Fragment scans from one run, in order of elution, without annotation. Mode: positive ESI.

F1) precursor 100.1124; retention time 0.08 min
55.0553 : 999 | 83.0841 : 716 | 100.1102 : 597 | 53.0387 : 45

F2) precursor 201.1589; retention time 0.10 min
201.1589 : 999 | 98.9756 : 777 | 99.9796 : 536 | 159.1150 : 483 | 159.9695 : 368 | 54.9871 : 196 | 100.9573 : 138 | 184.0767 : 125 | 59.0645 : 106 | 128.9624 : 104

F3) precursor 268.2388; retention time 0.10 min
268.2408 : 999 | 209.1626 : 436 | 143.1519 : 397 | 251.1894 : 203 | 152.1058 : 171 | 167.1533 : 168 | 251.1263 : 137 | 251.1457 : 114 | 251.1830 : 109 | 226.1604 : 98

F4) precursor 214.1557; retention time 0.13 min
197.1204 : 999 | 113.0318 : 859 | 155.0746 : 619 | 172.9762 : 351 | 127.0799 : 334 | 172.9856 : 195 | 85.0381 : 164 | 113.9409 : 158 | 197.1382 : 125 | 59.0595 : 108

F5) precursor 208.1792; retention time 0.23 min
166.1271 : 999 | 124.0811 : 887 | 149.0530 : 736 | 107.0468 : 356 | 166.0871 : 222 | 107.0581 : 134 | 106.9618 : 134

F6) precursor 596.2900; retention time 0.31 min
561.2270 : 999 | 433.1862 : 784 | 217.0965 : 533 | 173.0725 : 401 | 389.1633 : 361 | 579.2386 : 355 | 155.0624 : 221 | 345.1402 : 186 | 451.1966 : 180 | 327.1294 : 54

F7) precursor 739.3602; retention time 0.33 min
739.3590 : 999 | 433.2056 : 345 | 217.1066 : 296 | 649.3036 : 213 | 155.0700 : 170 | 173.0800 : 167 | 389.1804 : 164 | 693.3332 : 106 | 605.2778 : 92 | 477.2333 : 81

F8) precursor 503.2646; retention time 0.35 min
217.1074 : 999 | 503.2676 : 837 | 433.2068 : 796 | 155.0707 : 693 | 173.0805 : 553 | 494.7489 : 438 | 477.2359 : 428 | 261.1360 : 295 | 389.1861 : 225 | 111.0437 : 155

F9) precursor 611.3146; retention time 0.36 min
611.3102 : 999 | 433.2068 : 450 | 217.1062 : 296 | 155.0696 : 166 | 389.1856 : 144 | 477.2427 : 128 | 513.1581 : 128 | 261.1303 : 105 | 602.8074 : 98 | 571.7893 : 84

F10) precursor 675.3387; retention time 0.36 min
577.2147 : 999 | 577.2408 : 968 | 433.2090 : 875 | 495.1770 : 666 | 217.1022 : 560 | 511.1459 : 466 | 173.0806 : 460 | 389.1710 : 448 | 155.0696 : 415 | 657.8052 : 384

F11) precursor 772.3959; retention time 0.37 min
772.3936 : 999 | 649.3005 : 328 | 433.2040 : 303 | 755.3676 : 233 | 217.1066 : 122 | 477.2332 : 107 | 693.3326 : 102 | 539.2734 : 71 | 674.2660 : 67 | 155.0695 : 47

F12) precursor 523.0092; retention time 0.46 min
523.0051 : 999 | 425.1365 : 380 | 451.9722 : 142 | 413.0367 : 70 | 451.9598 : 62 | 132.0628 : 29 | 132.0559 : 22 | 462.9239 : 21 | 411.0343 : 19 | 205.0954 : 14

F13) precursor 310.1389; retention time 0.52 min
310.1429 : 999 | 293.1104 : 110 | 293.1795 : 95 | 113.0987 : 94 | 135.0809 : 54 | 209.1700 : 40 | 100.1119 : 37 | 166.1243 : 36 | 156.9939 : 35 | 84.0845 : 34

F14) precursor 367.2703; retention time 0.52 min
367.2752 : 999 | 310.2142 : 175 | 284.2009 : 165 | 324.2342 : 64 | 199.0991 : 50 | 269.3018 : 47 | 323.0244 : 38 | 165.0663 : 36 | 285.1450 : 36 | 269.1269 : 35

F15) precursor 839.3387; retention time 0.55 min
453.1668 : 999 | 425.1353 : 287 | 839.3342 : 138

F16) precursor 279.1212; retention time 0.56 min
98.9762 : 999 | 158.9971 : 664 | 159.0326 : 483 | 201.0456 : 402 | 149.0245 : 239 | 219.0542 : 236 | 219.0192 : 100 | 219.0902 : 75 | 171.0329 : 41 | 54.9934 : 35

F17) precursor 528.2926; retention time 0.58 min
528.2939 : 999 | 415.2133 : 609 | 468.1391 : 464 | 119.0864 : 338 | 394.0865 : 159 | 129.0495 : 97 | 135.0832 : 94 | 468.1165 : 93 | 248.0113 : 90 | 511.3312 : 86

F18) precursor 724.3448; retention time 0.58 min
724.3466 : 999 | 310.1428 : 830 | 437.1873 : 97 | 438.2034 : 66 | 415.2112 : 44 | 148.1186 : 43 | 409.1518 : 32 | 454.1738 : 25 | 453.1817 : 25

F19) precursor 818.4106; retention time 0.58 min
415.2117 : 999 | 432.2388 : 405 | 387.1811 : 279 | 818.4081 : 207 | 404.2065 : 140 | 119.0858 : 114 | 281.1394 : 47 | 135.0811 : 28 | 267.1235 : 23

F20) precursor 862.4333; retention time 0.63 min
415.2092 : 999 | 432.2408 : 460 | 862.4390 : 311 | 297.1319 : 225 | 431.2025 : 164 | 119.0844 : 107 | 448.2190 : 97 | 281.1353 : 90 | 279.1209 : 81 | 295.1219 : 66

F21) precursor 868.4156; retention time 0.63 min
453.1662 : 999 | 454.1705 : 978

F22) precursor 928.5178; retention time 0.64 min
514.3159 : 999 | 514.1819 : 289 | 513.1782 : 262 | 868.3598 : 107 | 415.2109 : 46 | 453.1595 : 22

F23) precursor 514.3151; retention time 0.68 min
514.3160 : 999 | 100.1135 : 574 | 415.2126 : 519 | 119.0863 : 314 | 135.0808 : 74 | 83.0874 : 71 | 281.1383 : 62 | 512.6823 : 25 | 55.0575 : 23 | 295.1177 : 16

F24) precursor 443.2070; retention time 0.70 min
443.2089 : 999 | 119.0868 : 919 | 362.3149 : 98 | 117.0728 : 28 | 59.0669 : 20

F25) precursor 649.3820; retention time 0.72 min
235.1800 : 999 | 528.8618 : 66 | 437.1893 : 42 | 86.0992 : 29 | 299.1385 : 27

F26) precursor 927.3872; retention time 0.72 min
513.1791 : 999 | 867.3605 : 504 | 927.3818 : 480 | 453.1583 : 175

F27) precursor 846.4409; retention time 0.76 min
415.2108 : 999 | 432.2379 : 212 | 119.0861 : 102 | 846.4407 : 102 | 281.1391 : 83 | 135.0810 : 37 | 397.2008 : 23 | 295.1183 : 21

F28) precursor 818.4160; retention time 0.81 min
387.1922 : 999 | 415.2114 : 359 | 404.2268 : 166 | 331.1303 : 163 | 432.2320 : 147 | 119.0842 : 71 | 416.2101 : 56 | 251.1275 : 54 | 417.2153 : 45 | 133.0638 : 44

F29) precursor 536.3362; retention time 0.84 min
536.3341 : 999 | 100.1134 : 142 | 454.1701 : 97 | 119.0843 : 33 | 437.2326 : 32 | 519.2164 : 27 | 395.0980 : 25 | 519.2369 : 22 | 451.1638 : 21 | 83.0872 : 19

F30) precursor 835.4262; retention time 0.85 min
421.2195 : 999 | 835.4155 : 505 | 437.1943 : 303 | 287.1475 : 28 | 420.2143 : 26

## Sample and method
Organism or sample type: Homo sapiens
Clinical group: scleroderma with PAH
Method: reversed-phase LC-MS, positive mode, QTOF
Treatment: rest
Material: plasma
Study: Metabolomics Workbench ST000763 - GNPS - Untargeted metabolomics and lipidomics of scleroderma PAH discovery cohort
